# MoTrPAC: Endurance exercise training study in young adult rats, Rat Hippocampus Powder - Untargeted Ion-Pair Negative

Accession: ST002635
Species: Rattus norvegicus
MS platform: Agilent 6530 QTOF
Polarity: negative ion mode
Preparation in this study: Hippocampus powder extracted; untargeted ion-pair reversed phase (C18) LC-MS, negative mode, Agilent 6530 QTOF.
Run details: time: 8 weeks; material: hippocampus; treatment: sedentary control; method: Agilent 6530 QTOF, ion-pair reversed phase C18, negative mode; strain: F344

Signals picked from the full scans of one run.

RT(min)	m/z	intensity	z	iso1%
6.69	938.981	1.2e3	-	-
6.69	473.067	1.1e3	-	-
6.69	1132.972	9.8e2	-	-
6.70	746.978	3.9e3	-	-
6.70	797.046	3.7e3	-	-
6.70	259.023	2.2e3	-	-
6.70	1013.022	2.1e3	-	-
6.70	946.988	1.8e3	1	27
6.70	461.047	1.7e3	-	-
6.70	917.002	1.5e3	-	-
6.70	1110.996	1.4e3	-	-
6.70	655.039	1.2e3	-	-
6.70	1104.988	1.2e3	-	-
6.70	560.952	1.1e3	-	-
6.70	1120.964	1.1e3	-	-
6.70	1007.006	1.1e3	-	-
6.70	813.012	1.1e3	-	-
6.70	534.187	1.0e3	-	-
6.70	647.014	1.0e3	-	-
6.72	1016.967	4.3e3	1	27
6.72	991.040	4.1e3	1	20
6.72	552.984	4.1e3	-	-
6.72	1194.994	3.3e3	-	-
6.72	78.960	3.0e3	-	-
6.72	1119.001	2.6e3	-	-
6.72	822.971	2.5e3	-	-
6.72	440.992	2.3e3	-	-
6.72	574.965	2.1e3	-	-
6.72	570.954	1.9e3	-	-
6.72	1185.034	1.7e3	1	36
6.72	994.989	1.6e3	-	-
6.72	1179.016	1.5e3	-	-
6.72	1130.957	1.4e3	1	40
6.72	754.951	1.3e3	-	-
6.72	1108.977	1.2e3	-	-
6.72	685.054	1.2e3	-	-
6.72	1034.935	1.1e3	-	-
6.72	985.024	1.1e3	-	-
6.72	926.983	9.9e2	-	-
6.72	764.950	9.7e2	-	-
6.74	472.062	4.3e3	-	-
6.74	1112.986	3.7e3	1	29
6.74	1075.037	3.4e3	-	-
6.74	844.955	2.7e3	-	-
6.74	1069.021	2.1e3	-	-
6.74	1188.977	2.0e3	-	-
6.74	1001.002	1.8e3	-	-
6.74	666.060	1.7e3	-	-
6.74	866.936	1.7e3	-	-
6.74	936.966	1.7e3	-	-
6.74	742.968	1.4e3	-	-
6.74	96.971	1.4e3	-	-
6.74	767.035	1.1e3	-	-
6.74	570.283	1.1e3	-	-
6.74	398.940	1.1e3	-	-
6.75	850.971	3.8e3	-	-
6.75	1038.949	2.7e3	-	-
6.75	650.958	2.2e3	-	-
6.75	386.985	2.0e3	-	-
6.75	948.948	1.9e3	-	-
6.75	1044.966	1.6e3	1	39
6.75	1134.970	1.4e3	-	-
6.75	1020.127	1.4e3	-	-
6.75	664.993	1.1e3	-	-
6.75	592.935	1.0e3	-	-
6.75	1056.922	1.0e3	-	-
6.77	656.974	4.2e3	-	-
6.77	752.994	2.6e3	-	-
6.77	940.973	2.4e3	-	-
6.77	484.960	2.3e3	-	-
6.77	1042.105	2.1e3	-	-
6.77	872.953	1.5e3	-	-
6.77	672.185	1.3e3	-	-
6.77	1142.946	1.3e3	-	-
6.77	768.961	1.2e3	-	-
6.77	492.984	1.2e3	-	-
6.77	962.961	1.1e3	-	-
6.77	268.983	1.0e3	-	-
6.77	964.910	1.0e3	-	-
6.79	504.084	2.8e3	-	-
6.79	870.092	2.4e3	-	-
6.79	485.013	1.6e3	-	-
6.79	1060.933	1.4e3	-	-
6.79	692.063	1.3e3	-	-
6.79	968.070	1.1e3	-	-
6.79	1064.090	1.1e3	-	-
6.79	986.894	1.0e3	-	-
6.80	217.083	1.4e3	-	-
6.80	774.075	1.3e3	-	-
6.80	742.130	1.2e3	-	-
6.80	103.041	1.1e3	-	-
6.82	770.061	3.5e3	-	-
6.82	1039.098	3.2e3	-	-
6.82	1195.143	3.1e3	1	71
6.82	688.051	3.0e3	-	-
6.82	964.055	2.8e3	1	70
6.82	1038.093	2.5e3	-	-
6.82	1005.158	1.8e3	-	-
6.82	786.030	1.6e3	-	-
6.82	1045.115	1.4e3	-	-
6.82	808.010	1.3e3	-	-
6.84	811.167	4.2e3	1	48
6.84	995.133	4.1e3	1	46
6.84	1099.130	4.0e3	1	63
6.84	1017.116	4.0e3	1	36
6.84	1023.131	4.0e3	-	-
6.84	1173.162	3.6e3	-	-
6.84	851.119	3.4e3	-	-
6.84	1121.109	3.0e3	-	-
6.84	620.030	2.8e3	-	-
6.84	949.095	2.4e3	-	-
6.84	943.081	2.2e3	-	-
6.84	679.105	2.2e3	-	-
6.84	921.095	2.2e3	-	-
6.84	863.073	1.7e3	-	-
6.84	827.131	1.6e3	-	-
6.84	454.087	1.5e3	-	-
6.84	588.087	1.2e3	-	-
6.84	1035.088	1.2e3	1	102
6.84	410.062	1.2e3	-	-
6.84	580.120	1.2e3	-	-
6.84	1021.126	9.9e2	-	-
6.85	986.189	4.2e3	1	38
6.85	749.086	3.8e3	1	24
6.85	841.092	3.8e3	1	35
6.85	1170.160	3.0e3	1	62
6.85	1130.200	2.9e3	1	69
6.85	1154.189	2.2e3	-	-
6.85	1084.164	2.1e3	-	-
6.85	1059.178	1.9e3	-	-
6.85	1192.142	1.8e3	-	-
6.85	1180.186	1.8e3	-	-
6.85	895.170	1.7e3	-	-
6.85	691.064	1.7e3	-	-
6.85	983.007	1.6e3	-	-
6.85	1168.159	1.5e3	-	-
6.85	767.054	1.4e3	-	-
6.85	667.082	1.4e3	-	-
6.85	1194.146	1.3e3	-	-
6.85	693.059	1.2e3	-	-
6.85	388.001	1.1e3	-	-
6.85	735.055	1.0e3	-	-
6.87	755.102	4.3e3	1	33
6.87	998.146	4.3e3	1	53
6.87	1114.236	2.9e3	1	97
6.87	1040.200	2.8e3	1	48
6.87	1170.780	2.5e3	2	111
6.87	1159.790	2.4e3	2	96
6.87	1064.182	2.1e3	-	-
6.87	143.047	2.1e3	-	-
6.87	1133.748	1.7e3	-	-
6.87	1182.767	1.7e3	-	-
6.87	486.045	1.7e3	-	-
6.87	1056.176	1.5e3	-	-
6.87	128.036	1.5e3	-	-
6.87	739.042	1.4e3	-	-
6.87	254.078	1.4e3	-	-
6.87	1133.212	1.3e3	-	-
6.87	1161.297	1.2e3	-	-
6.87	1140.210	1.2e3	-	-
6.89	498.103	4.1e3	-	-
6.89	191.020	3.4e3	-	-
6.89	666.074	1.7e3	-	-
6.89	741.040	1.7e3	-	-
6.89	324.087	1.5e3	-	-
6.89	1190.249	1.4e3	-	-
6.89	621.148	1.3e3	-	-
6.90	1037.197	3.7e3	1	47
6.90	730.112	3.5e3	1	28
6.90	1098.180	2.6e3	-	-
6.90	1092.166	2.2e3	1	57
6.90	963.112	1.9e3	-	-
6.90	732.025	1.6e3	-	-
6.90	1114.146	1.5e3	-	-
6.90	807.060	1.4e3	-	-
6.90	667.127	1.2e3	-	-
6.90	495.083	1.2e3	-	-
6.90	607.966	1.1e3	-	-
6.90	997.052	1.0e3	-	-
6.90	740.031	9.5e2	-	-
6.92	941.129	4.3e3	1	35
6.92	867.091	4.3e3	1	32
6.92	456.018	3.4e3	-	-
6.92	747.134	3.1e3	-	-
6.92	634.046	2.9e3	-	-
6.92	785.084	2.5e3	1	42
6.92	957.096	2.2e3	1	41
6.92	300.049	2.0e3	-	-
6.92	936.198	1.9e3	-	-
6.92	935.110	1.8e3	-	-
6.92	304.981	1.7e3	-	-
6.92	1132.112	1.7e3	-	-
6.92	1069.085	1.5e3	-	-
6.92	979.085	1.4e3	-	-
6.92	861.074	1.4e3	-	-
6.92	361.997	1.4e3	-	-
6.92	427.038	1.3e3	-	-
6.92	801.127	1.1e3	-	-
6.92	366.026	1.1e3	-	-
6.92	1060.181	9.6e2	-	-
6.94	897.074	3.7e3	1	25
6.94	617.184	3.1e3	-	-
6.94	1009.063	1.7e3	-	-
6.94	695.090	1.6e3	-	-
6.94	806.055	1.5e3	-	-
6.94	416.974	1.4e3	-	-
6.94	1070.177	1.4e3	1	53
6.94	283.000	1.4e3	-	-
6.94	889.075	1.3e3	-	-
6.94	575.028	1.2e3	-	-
6.94	904.092	1.1e3	-	-
6.94	222.977	9.9e2	-	-
6.94	687.967	9.6e2	-	-
6.95	1031.988	4.2e3	-	-
6.95	552.043	3.8e3	-	-
6.95	568.009	3.5e3	-	-
6.95	448.112	2.7e3	-	-
6.95	178.885	2.5e3	-	-
6.95	629.114	2.5e3	-	-
6.95	746.039	2.5e3	1	30
6.95	628.030	2.2e3	-	-
6.95	813.978	2.2e3	-	-
6.95	244.960	2.1e3	-	-
6.95	875.086	2.0e3	-	-
6.95	873.999	1.7e3	-	-
6.95	995.047	1.7e3	-	-
6.95	753.180	1.6e3	-	-
6.95	585.981	1.2e3	-	-
6.95	762.008	1.2e3	-	-
6.95	460.133	1.1e3	-	-
6.97	686.019	4.2e3	1	23
6.97	110.986	3.5e3	-	-
6.97	288.120	3.0e3	-	-
6.97	1015.086	3.0e3	-	-
6.97	596.902	1.7e3	-	-
6.97	484.911	1.7e3	-	-
6.97	490.930	1.6e3	-	-
6.97	1031.048	1.5e3	-	-
6.97	947.956	1.5e3	-	-
6.97	1135.041	1.4e3	-	-
6.97	1143.042	1.4e3	-	-
6.97	937.034	1.3e3	-	-
6.97	611.145	1.2e3	-	-
6.97	1171.032	1.1e3	-	-
6.97	372.916	1.1e3	-	-
6.97	865.156	1.1e3	-	-
6.97	1037.069	1.1e3	-	-
6.97	865.994	1.0e3	-	-
6.99	574.026	4.3e3	-	-
6.99	589.993	2.5e3	-	-
6.99	805.977	2.4e3	-	-
6.99	1001.064	2.3e3	-	-
6.99	672.002	2.2e3	-	-
6.99	819.995	2.0e3	-	-
6.99	933.934	1.8e3	-	-
6.99	506.893	1.7e3	-	-
6.99	680.002	1.6e3	-	-
6.99	791.099	1.5e3	-	-
6.99	356.952	1.4e3	-	-
6.99	919.060	1.2e3	-	-
6.99	550.950	1.2e3	-	-
6.99	783.994	1.0e3	-	-
6.99	1165.022	1.0e3	-	-
7.00	446.098	4.0e3	-	-
7.00	558.078	2.9e3	-	-
7.00	880.015	1.8e3	-	-
7.00	723.967	1.2e3	-	-
7.00	650.016	1.2e3	-	-
7.00	957.970	1.2e3	-	-
7.00	692.057	1.2e3	-	-
7.00	917.983	1.2e3	-	-
7.00	835.958	1.1e3	-	-
7.00	1113.062	1.1e3	-	-
7.00	969.934	1.0e3	-	-
7.00	624.902	9.7e2	-	-
7.00	1081.931	9.6e2	-	-
7.02	210.911	3.1e3	-	-
7.02	560.010	2.0e3	-	-
7.02	378.935	1.8e3	-	-
7.02	708.003	1.7e3	-	-
7.04	550.112	3.0e3	-	-
7.04	596.008	2.2e3	-	-
7.04	512.912	1.5e3	-	-
7.05	474.977	1.3e3	-	-
7.05	341.007	1.1e3	-	-
7.05	243.028	1.1e3	-	-
7.07	207.015	1.0e3	-	-
7.07	630.935	9.7e2	-	-
7.07	956.974	9.5e2	-	-
7.09	362.988	1.4e3	-	-
7.09	496.962	1.2e3	-	-
7.09	372.958	1.1e3	-	-
7.10	672.260	2.0e3	-	-
7.10	1037.934	1.5e3	-	-
7.10	536.963	1.2e3	-	-
7.12	347.104	2.4e3	-	-
7.14	914.104	2.7e3	-	-
7.14	1010.213	2.6e3	1	41
7.14	856.099	1.7e3	-	-
7.14	930.053	1.6e3	1	51
7.14	916.036	1.4e3	1	62
7.14	976.050	1.2e3	-	-
7.14	1064.026	1.1e3	-	-
7.14	1042.041	9.9e2	-	-
7.14	1108.117	9.7e2	-	-
7.14	1050.010	9.5e2	-	-
7.15	229.012	4.0e3	-	-
7.15	638.026	3.9e3	-	-
7.15	969.186	3.5e3	1	37
7.15	818.057	2.8e3	1	29
7.15	894.050	2.6e3	1	33
7.15	328.937	2.3e3	-	-
7.15	96.970	2.2e3	-	-
7.15	652.048	2.1e3	-	-
7.15	812.042	1.9e3	-	-
7.15	809.155	1.6e3	-	-
7.15	908.074	1.5e3	-	-
7.15	1131.611	1.1e3	2	72
7.17	601.079	2.9e3	2	58
7.17	982.153	2.3e3	1	58
7.17	468.129	1.6e3	-	-
7.17	459.031	1.3e3	-	-
7.19	698.079	3.9e3	1	31
7.19	578.028	1.4e3	-	-
7.19	1071.634	1.3e3	-	-
7.19	934.142	1.1e3	-	-
7.19	408.012	1.1e3	-	-
7.19	1065.624	1.0e3	-	-
7.19	1139.126	9.6e2	-	-
7.20	1064.625	2.1e3	2	92
7.20	964.159	1.5e3	-	-
7.20	962.596	1.4e3	-	-
7.20	1079.618	1.0e3	-	-
7.20	612.571	9.6e2	-	-
7.22	1015.638	3.5e3	2	69
7.22	576.031	3.5e3	-	-
7.22	1012.630	2.4e3	2	82
7.22	859.137	1.9e3	1	52
7.22	1023.619	1.4e3	2	104
7.22	902.094	1.3e3	-	-
7.22	804.047	1.3e3	1	64
7.22	798.026	1.2e3	-	-
7.22	802.023	1.2e3	-	-
7.22	673.093	1.2e3	-	-
7.22	778.040	9.8e2	-	-
7.22	319.043	9.8e2	-	-
7.22	639.027	9.6e2	-	-
7.22	655.997	9.5e2	-	-
7.24	954.614	2.5e3	1	31
7.24	952.140	2.4e3	1	38
7.24	820.089	2.3e3	-	-
7.24	686.088	1.7e3	-	-
7.24	804.039	1.5e3	1	54
7.24	766.087	1.1e3	-	-
7.24	800.028	1.1e3	-	-
7.24	730.088	1.1e3	-	-
7.24	1075.617	1.0e3	-	-
7.24	924.069	9.9e2	-	-
7.25	612.069	2.2e3	-	-
7.25	726.042	2.1e3	1	34
7.25	842.072	1.4e3	-	-
7.25	1155.676	1.4e3	-	-
7.25	674.335	1.4e3	-	-
7.25	603.048	1.2e3	-	-
7.27	880.035	1.2e3	-	-
7.27	826.107	1.2e3	-	-
7.27	966.001	9.8e2	-	-
7.27	1177.660	9.8e2	-	-
7.29	61.989	4.0e3	-	-
7.29	1023.103	2.5e3	1	51
7.29	508.109	2.1e3	-	-
7.29	1041.062	1.2e3	-	-
7.29	1078.087	1.0e3	-	-
7.30	259.023	4.4e3	1	14
7.30	645.096	3.9e3	1	21
7.30	1105.104	2.6e3	1	44
7.30	1029.114	2.2e3	-	-
7.30	1064.070	1.9e3	-	-
7.30	960.080	1.3e3	1	52
7.30	420.019	1.2e3	-	-
7.30	289.035	1.1e3	-	-
7.30	1042.082	1.1e3	-	-
7.32	519.054	3.9e3	-	-
7.32	1105.110	2.1e3	1	54
7.32	966.096	1.8e3	1	47
7.32	358.948	1.8e3	-	-
7.32	667.078	1.4e3	-	-
7.32	404.049	1.2e3	-	-
7.32	1092.111	1.0e3	-	-
7.34	604.057	2.6e3	-	-
7.34	1127.094	1.6e3	1	51
7.34	563.029	1.2e3	-	-
7.34	660.999	1.1e3	-	-
7.35	346.296	1.2e3	-	-
7.35	146.045	1.0e3	-	-
7.37	520.995	1.4e3	-	-
7.37	527.009	1.3e3	-	-
7.37	217.005	1.3e3	-	-
7.37	426.031	1.0e3	-	-
7.37	508.035	9.9e2	-	-
